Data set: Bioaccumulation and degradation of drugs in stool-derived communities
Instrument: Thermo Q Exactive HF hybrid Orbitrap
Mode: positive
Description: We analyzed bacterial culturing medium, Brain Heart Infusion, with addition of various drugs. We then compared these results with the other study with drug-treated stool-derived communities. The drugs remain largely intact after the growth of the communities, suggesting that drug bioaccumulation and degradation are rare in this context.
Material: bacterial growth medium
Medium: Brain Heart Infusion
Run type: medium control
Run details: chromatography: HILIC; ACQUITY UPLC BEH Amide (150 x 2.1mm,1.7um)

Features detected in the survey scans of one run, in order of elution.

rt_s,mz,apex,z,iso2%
146,285.0832,2.2e5,-,-
146,323.0387,2.0e5,-,-
146,230.1520,1.8e6,-,-
146,125.0710,1.4e6,-,-
146,102.0916,1.1e6,-,-
146,288.1802,9.2e5,-,-
146,167.0815,7.3e5,-,-
146,187.0576,6.3e5,-,-
146,224.1280,6.2e5,-,-
146,174.0873,5.9e5,-,-
146,144.9822,4.0e5,-,-
146,190.1072,3.8e5,-,-
146,204.0866,3.7e5,-,-
146,267.1106,3.4e5,-,-
146,162.1237,2.6e5,-,-
146,332.1341,2.5e5,-,-
146,188.1281,2.3e5,-,-
146,123.0554,2.1e5,-,-
146,302.0747,1.7e5,-,-
147,208.1179,6.6e5,-,-
147,220.0967,4.5e5,-,-
147,141.9586,4.2e5,-,-
147,172.9563,2.7e5,-,-
147,150.0584,1.7e6,-,-
147,196.0231,1.2e6,-,-
147,156.0928,1.1e6,-,-
147,146.0813,9.2e5,-,-
147,267.1339,6.7e5,-,-
147,172.1082,5.0e5,-,-
148,255.0740,1.2e6,-,-
148,366.2021,1.7e6,-,-
148,137.0468,1.4e6,-,-
148,221.0922,1.1e6,-,-
149,110.0603,1.2e6,-,-
149,133.0758,9.7e5,-,-
149,78.0345,8.8e5,-,-
149,138.5137,8.3e5,-,-
149,244.1113,7.1e5,-,-
149,92.0501,1.7e6,-,-
150,158.0673,1.8e6,-,-
150,255.0976,1.7e6,-,-
150,182.9852,1.6e6,-,-
150,86.0604,1.4e6,-,-
150,130.0865,7.8e5,-,-
150,305.0866,2.5e6,-,-
150,156.0768,2.3e6,-,-
150,134.0813,2.2e6,-,-
150,304.1754,1.6e6,-,-
150,116.0708,1.4e6,-,-
150,147.0896,1.2e6,-,-
150,108.0479,9.3e5,-,-
150,89.0713,6.1e5,-,-
151,90.0917,1.5e6,-,-
151,100.1124,1.4e6,-,-
151,164.0918,1.3e6,-,-
151,125.0711,5.9e5,-,-
151,165.0134,5.0e5,-,-
151,91.0546,3.8e5,-,-
151,180.0492,1.4e6,-,-
151,246.0948,7.4e5,-,-
151,168.0743,7.4e5,-,-
151,116.0472,5.3e5,-,-
151,258.1197,2.8e5,-,-
152,566.8885,2.3e6,1,-
152,702.8637,1.6e6,-,-
152,838.8384,1.2e6,-,-
152,263.1115,8.8e5,-,-
152,668.8693,7.0e5,-,-
152,736.8570,6.7e5,-,-
152,804.8436,6.6e5,-,-
152,154.0950,4.8e5,-,-
152,634.8759,2.0e6,-,-
152,770.8509,1.5e6,1,-
152,140.0681,8.6e5,-,-
152,132.1132,7.5e5,-,-
152,241.1296,7.1e5,-,-
152,188.1281,5.3e5,-,-
152,273.1673,3.7e5,-,-
152,115.0868,3.0e5,-,-
152,228.0242,2.5e5,-,-
152,243.1204,1.7e5,-,-
152,236.0715,6.1e5,-,-
152,173.0783,4.9e5,-,-
152,872.8317,4.6e5,-,-
152,105.0426,3.3e5,-,-
152,200.0894,2.2e5,-,-
152,771.3512,2.1e5,2,-
153,80.1314,1.1e6,-,-
153,170.1004,7.1e5,-,-
153,132.0032,3.0e5,-,-
153,201.1097,1.8e5,-,-
153,166.0863,1.6e6,-,-
153,232.0668,1.2e6,-,-
153,174.1123,7.9e5,-,-
153,129.0525,3.3e5,-,-
153,261.1097,3.1e5,-,-
153,335.1254,3.0e5,-,-
153,180.0741,1.8e5,-,-
154,158.0924,2.1e6,-,-
154,225.1210,1.7e6,1,-
